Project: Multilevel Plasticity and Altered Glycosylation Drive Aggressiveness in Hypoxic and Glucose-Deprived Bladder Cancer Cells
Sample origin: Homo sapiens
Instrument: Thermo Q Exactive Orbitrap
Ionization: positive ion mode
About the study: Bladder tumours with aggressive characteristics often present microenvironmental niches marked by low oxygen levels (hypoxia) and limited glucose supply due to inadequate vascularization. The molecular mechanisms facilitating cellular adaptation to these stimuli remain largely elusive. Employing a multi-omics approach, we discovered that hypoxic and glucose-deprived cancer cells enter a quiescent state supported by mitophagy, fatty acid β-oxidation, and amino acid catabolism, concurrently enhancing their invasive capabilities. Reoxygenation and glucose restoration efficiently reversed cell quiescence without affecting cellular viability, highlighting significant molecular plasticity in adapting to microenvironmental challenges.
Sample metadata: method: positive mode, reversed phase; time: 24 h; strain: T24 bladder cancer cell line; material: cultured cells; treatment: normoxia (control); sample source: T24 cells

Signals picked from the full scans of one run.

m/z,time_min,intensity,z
252.980,1.41,5.4e4,-
160.068,1.41,5.3e4,-
99.014,1.43,2.2e5,-
136.038,1.43,1.1e5,-
174.985,1.43,6.6e4,-
105.034,1.43,6.3e4,-
232.027,1.45,2.5e5,-
216.054,1.45,1.3e5,-
90.009,1.45,1.3e5,-
410.253,1.45,1.0e5,-
113.960,1.45,9.9e4,-
182.029,1.45,7.3e4,-
161.039,1.45,4.9e4,-
205.064,1.47,2.6e5,-
198.007,1.47,1.5e5,-
179.013,1.47,1.1e5,-
156.981,1.47,7.9e4,-
146.982,1.49,1.2e5,-
176.972,1.49,9.1e4,-
120.981,1.49,6.4e4,-
512.475,1.49,6.0e4,-
117.091,1.49,6.0e4,-
127.021,1.49,5.9e4,-
226.954,1.49,4.7e4,-
148.018,1.52,1.8e5,-
179.118,1.52,1.8e5,-
208.944,1.52,1.5e5,-
136.005,1.52,1.1e5,-
222.018,1.52,1.1e5,-
177.091,1.52,7.5e4,-
191.024,1.52,6.8e4,-
237.908,1.52,6.8e4,-
141.914,1.52,5.7e4,-
205.159,1.52,5.1e4,-
100.084,1.52,5.0e4,-
90.009,1.54,9.1e4,-
262.165,1.56,1.4e5,-
177.102,1.56,1.0e5,-
102.063,1.56,7.5e4,-
83.039,1.56,7.0e4,-
